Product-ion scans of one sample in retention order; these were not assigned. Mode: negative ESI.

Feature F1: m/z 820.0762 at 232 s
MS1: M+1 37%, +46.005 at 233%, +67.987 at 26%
820.0739(1000) 60.9204(148) 260.9499(146) 60.9155(137)

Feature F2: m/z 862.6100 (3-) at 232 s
219.3187(1000) 580.0289(315)

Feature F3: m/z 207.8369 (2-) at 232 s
127.8695(1000) 125.8724(540) 163.8465(435) 162.8386(395) 159.8596(250) 157.8625(131) 215.2722(79) 207.8374(56)

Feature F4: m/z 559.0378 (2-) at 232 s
559.0362(1000) 215.6594(228) 60.7766(39) 60.7800(33) 408.3633(20) 68.9360(19) 291.0502(19) 301.7092(19) 53.5818(17) 51.1202(16)

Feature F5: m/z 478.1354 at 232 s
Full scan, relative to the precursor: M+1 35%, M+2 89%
405.1062(1000) 125.8725(477) 126.8804(237) 281.2486(149) 168.8910(127) 157.8624(105) 141.8671(90) 301.7000(76) 162.8384(48) 478.1348(46)

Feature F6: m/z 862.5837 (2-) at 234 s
219.0543(1000) 213.0135(342) 60.5700(313) 432.1313(270) 71.4490(255) 562.5983(246) 78.1082(239) 167.4362(238) 148.3206(231) 112.9967(230)

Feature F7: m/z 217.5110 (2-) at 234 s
127.8695(1000) 159.8596(295) 172.9923(107) 128.8774(80) 181.8976(70) 145.0263(64) 172.8676(47) 219.0617(42)

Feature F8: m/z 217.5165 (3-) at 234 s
127.8695(1000) 159.8596(258) 172.9927(158) 181.8969(47) 145.0268(44)

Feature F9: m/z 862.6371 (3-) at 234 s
702.3839(1000) 435.0170(834) 2500.8701(738)

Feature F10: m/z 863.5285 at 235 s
218.1413(1000) 218.1154(887) 213.0151(517) 853.3354(350) 434.8327(346) 794.1805(342) 571.6972(341) 124.0813(313) 77.0123(313) 122.9931(304)

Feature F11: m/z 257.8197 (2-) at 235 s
221.8425(1000) 219.8455(467)

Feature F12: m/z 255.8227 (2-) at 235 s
219.8455(1000)

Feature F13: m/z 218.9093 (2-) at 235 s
160.8417(1000) 174.9901(779) 201.8352(396) 129.8665(388) 198.9994(363) 178.9921(279) 198.9814(236) 127.8694(225) 170.9870(223) 201.8784(215)

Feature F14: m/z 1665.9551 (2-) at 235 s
712.1966(1000) 1257.9677(428) 939.9245(337) 129.1756(321) 416.0048(317)

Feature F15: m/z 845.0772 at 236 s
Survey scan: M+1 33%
215.9420(1000) 215.9679(489) 845.0820(405) 659.0128(165) 128.8407(151) 199.2045(146) 60.9883(141) 133.1637(138) 545.6046(137)

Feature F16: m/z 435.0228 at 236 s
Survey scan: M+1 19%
435.0234(1000) 215.9808(62) 327.0073(27) 415.0155(22) 347.0107(21) 395.0022(8) 374.9916(6) 354.9830(5) 314.3265(5) 86.8668(5)

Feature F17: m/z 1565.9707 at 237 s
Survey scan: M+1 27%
701.8688(1000) 301.6534(915) 1405.9919(735) 226.6973(717) 194.3509(607)

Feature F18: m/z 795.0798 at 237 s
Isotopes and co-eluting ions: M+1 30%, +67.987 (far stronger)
795.0804(1000) 60.9169(621) 301.7063(591) 701.7686(484) 701.8842(372) 87.9607(350) 586.8112(318) 216.7648(299) 281.6955(293) 277.7768(292)

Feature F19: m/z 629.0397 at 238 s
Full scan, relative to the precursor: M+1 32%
629.0399(1000) 609.0351(28) 333.1757(16) 542.3046(14) 55.9181(13)

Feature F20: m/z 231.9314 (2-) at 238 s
127.8696(1000) 175.9415(668) 99.9249(520) 187.9421(407) 115.9201(375) 116.9277(299) 143.9518(298) 181.8973(287) 100.9327(249) 159.8596(239)

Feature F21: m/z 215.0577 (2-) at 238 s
125.8725(1000) 157.8626(305) 194.9877(106) 126.8804(79) 182.8593(63) 166.9928(60) 122.8937(43) 170.8708(41)

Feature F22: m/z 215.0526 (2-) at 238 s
125.8725(1000) 157.8626(274) 194.9872(107) 126.8802(83) 166.9927(54) 219.1102(51) 182.8590(48) 170.8706(46) 122.8934(46)

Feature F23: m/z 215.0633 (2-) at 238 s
125.8725(1000) 157.8627(289) 194.9873(99) 126.8806(83) 219.1067(57) 166.9924(50) 182.8595(47) 122.8935(47) 170.8704(44)

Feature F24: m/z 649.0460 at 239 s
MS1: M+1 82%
649.0462(1000) 435.0233(140) 215.1996(85) 215.1736(32) 629.0396(29) 387.0244(17) 367.0190(16) 580.0520(12) 213.0147(11) 347.0144(10)

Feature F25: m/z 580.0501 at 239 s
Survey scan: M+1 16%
580.0503(1000) 367.0346(87) 560.0434(22) 491.0484(21) 301.7085(19) 559.0367(19) 60.9232(16) 60.9199(12) 404.2850(9) 557.4949(8)

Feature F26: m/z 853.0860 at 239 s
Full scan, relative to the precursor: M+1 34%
217.0291(1000) 853.0884(780) 213.0179(180) 404.8875(170) 744.5800(158) 551.6044(157) 118.0506(154) 154.9745(145) 840.1572(143) 475.4567(143)

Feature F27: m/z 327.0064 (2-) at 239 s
327.0059(1000) 307.0019(251) 286.9915(90) 218.0407(61) 218.0667(33) 240.9894(28) 60.6034(26) 73.2031(19) 265.2526(19) 278.9890(19)

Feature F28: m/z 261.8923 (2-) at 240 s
219.8456(1000) 223.8394(666) 261.8930(445) 246.8694(343) 228.9026(219) 218.0411(195) 242.9192(183) 160.8418(172) 279.8565(114) 210.8921(107)

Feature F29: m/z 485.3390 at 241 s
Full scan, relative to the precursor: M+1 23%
288.2931(1000) 215.7904(117) 196.0382(102) 78.9583(46) 140.0117(44)

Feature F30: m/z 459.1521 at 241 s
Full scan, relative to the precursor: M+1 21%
245.0909(1000) 459.1522(259) 218.9286(74)

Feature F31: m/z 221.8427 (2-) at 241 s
221.8425(1000) 162.8386(104) 203.8315(25) 176.8369(19) 216.4319(17) 204.8836(9) 202.8870(8) 184.8764(8) 186.8729(8) 219.8449(7)

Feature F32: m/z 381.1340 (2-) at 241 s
381.1353(1000) 208.0751(142) 96.9594(130) 340.9896(101) 154.0534(95) 240.0657(94) 219.0903(66) 320.9998(47) 219.1156(46) 360.9934(37)

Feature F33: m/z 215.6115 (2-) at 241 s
125.8725(1000) 157.8625(266) 126.8803(82)

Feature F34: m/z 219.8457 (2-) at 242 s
219.8455(1000) 160.8417(70) 129.8665(22) 202.8871(17) 201.8347(16) 215.9354(14) 184.8764(13) 201.8796(10)

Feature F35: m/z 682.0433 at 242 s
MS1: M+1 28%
453.0337(1000) 682.0447(579) 213.0147(363) 143.0107(210) 650.0510(84) 452.9663(75) 229.0088(71) 233.7776(48) 383.0283(48) 282.8782(46)

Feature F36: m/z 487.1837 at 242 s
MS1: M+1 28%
259.1068(1000) 73.0398(794) 487.1845(625) 173.0582(107) 301.7028(89) 289.2981(87) 290.2985(86) 85.0395(64) 60.9210(55) 244.0938(53)

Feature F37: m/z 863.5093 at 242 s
301.7069(1000) 60.9163(768) 213.0145(665) 701.8217(617) 60.9197(568) 734.8283(362) 368.8081(360) 84.0222(311) 67.9353(297)

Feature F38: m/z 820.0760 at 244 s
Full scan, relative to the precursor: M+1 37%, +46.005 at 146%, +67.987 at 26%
820.0739(1000) 60.9186(296) 702.3942(168) 702.2374(167)

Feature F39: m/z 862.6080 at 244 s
702.4859(1000) 213.0146(844) 60.9181(788) 547.1111(590) 60.9211(570) 107.0105(507) 189.8064(482) 643.5250(463) 189.0136(457) 397.1624(438)

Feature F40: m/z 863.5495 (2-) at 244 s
218.7673(1000) 213.0142(337) 815.1310(284) 899.8580(272) 332.0988(265) 60.5767(265) 730.3804(247) 105.8441(231) 76.8464(215) 103.7798(194)

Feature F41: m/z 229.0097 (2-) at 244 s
229.0101(1000) 80.9159(360) 125.8725(118) 181.8973(83) 204.8846(39) 219.3123(38) 209.0041(36) 157.8629(27) 202.8875(27) 188.9968(27)

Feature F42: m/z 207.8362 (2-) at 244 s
127.8695(1000) 125.8725(546) 162.8387(445) 163.8465(398) 159.8596(247) 157.8626(126) 207.8384(57)

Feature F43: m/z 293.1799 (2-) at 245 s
293.1799(1000) 96.9592(533) 218.0902(61) 272.9965(35) 252.9900(29)

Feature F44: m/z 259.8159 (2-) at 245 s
221.8426(1000) 223.8395(674)

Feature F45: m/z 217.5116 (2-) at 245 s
127.8695(1000) 159.8596(282) 172.9925(90) 128.8771(76) 145.0264(73) 181.8970(60)

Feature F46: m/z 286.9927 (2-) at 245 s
286.9926(1000) 266.9832(176) 219.0418(96) 216.9885(46) 226.9930(45) 60.5685(44) 236.9951(40) 246.9982(34) 305.0031(32) 59.0240(31)

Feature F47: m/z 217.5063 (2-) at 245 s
127.8695(1000) 159.8596(277) 172.9928(91) 128.8775(77) 145.0260(59) 181.8973(57)

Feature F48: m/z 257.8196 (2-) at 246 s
221.8425(1000) 219.8455(483)

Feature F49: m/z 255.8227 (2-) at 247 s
219.8455(1000)

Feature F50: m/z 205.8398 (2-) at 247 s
125.8725(1000) 160.8417(285) 161.8495(279) 157.8625(259)

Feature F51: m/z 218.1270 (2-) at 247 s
127.8695(1000) 159.8596(260) 128.8778(88) 181.8974(59) 174.9889(45) 172.8670(41)

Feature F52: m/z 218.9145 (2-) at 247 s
160.8416(1000) 174.9897(903) 201.8352(734) 129.8661(510) 198.9822(432) 198.9994(295) 178.9921(285) 61.9871(272) 170.9873(266) 201.8783(254)

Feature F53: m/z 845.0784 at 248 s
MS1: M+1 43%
215.9523(1000) 845.0728(298) 215.9308(169) 211.9753(99) 510.5500(89) 93.8765(83) 123.9322(83) 148.1287(81)

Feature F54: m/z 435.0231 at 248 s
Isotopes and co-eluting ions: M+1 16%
435.0233(1000) 347.0136(28) 327.0050(25) 415.0184(18) 395.0063(13) 306.9999(9) 233.0074(6) 116.0599(6) 213.9349(6)

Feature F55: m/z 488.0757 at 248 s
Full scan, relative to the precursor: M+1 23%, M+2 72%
160.8416(1000) 488.0815(195) 215.9930(162) 259.1062(120) 73.0397(103) 260.1110(79) 215.9664(54)

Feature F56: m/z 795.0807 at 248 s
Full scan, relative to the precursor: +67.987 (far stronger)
795.0825(1000) 60.9191(509) 701.4571(509) 60.9160(497) 240.1994(312) 70.9578(290) 149.8073(263)

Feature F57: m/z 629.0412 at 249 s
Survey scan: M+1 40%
629.0393(1000) 215.0932(182) 215.0672(84) 60.9168(32) 60.9202(31) 118.0780(18) 401.9496(16) 339.3191(16) 83.9965(14)

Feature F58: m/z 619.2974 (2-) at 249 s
619.2971(1000) 351.1731(475) 78.9581(444) 219.1288(417) 219.1034(168) 60.5673(156) 364.2638(127) 336.6617(111) 62.8153(106) 324.6871(105)

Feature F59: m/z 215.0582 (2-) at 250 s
125.8724(1000) 157.8627(277) 194.9882(90) 126.8805(67) 166.9929(51) 122.8928(51) 182.8600(51) 170.8704(41)

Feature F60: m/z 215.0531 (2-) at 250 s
125.8725(1000) 157.8625(264) 194.9881(107) 126.8800(69) 122.8932(57) 182.8600(53) 166.9925(52) 219.1095(49) 170.8707(43)

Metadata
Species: Danio rerio
Acquired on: Thermo Q Exactive HF-X Orbitrap
Study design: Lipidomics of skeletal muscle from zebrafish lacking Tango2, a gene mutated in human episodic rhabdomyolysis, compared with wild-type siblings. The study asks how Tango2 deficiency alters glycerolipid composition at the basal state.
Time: 4 weeks
Method: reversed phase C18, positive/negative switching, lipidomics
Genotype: tango2 mutant
Material: muscle
Run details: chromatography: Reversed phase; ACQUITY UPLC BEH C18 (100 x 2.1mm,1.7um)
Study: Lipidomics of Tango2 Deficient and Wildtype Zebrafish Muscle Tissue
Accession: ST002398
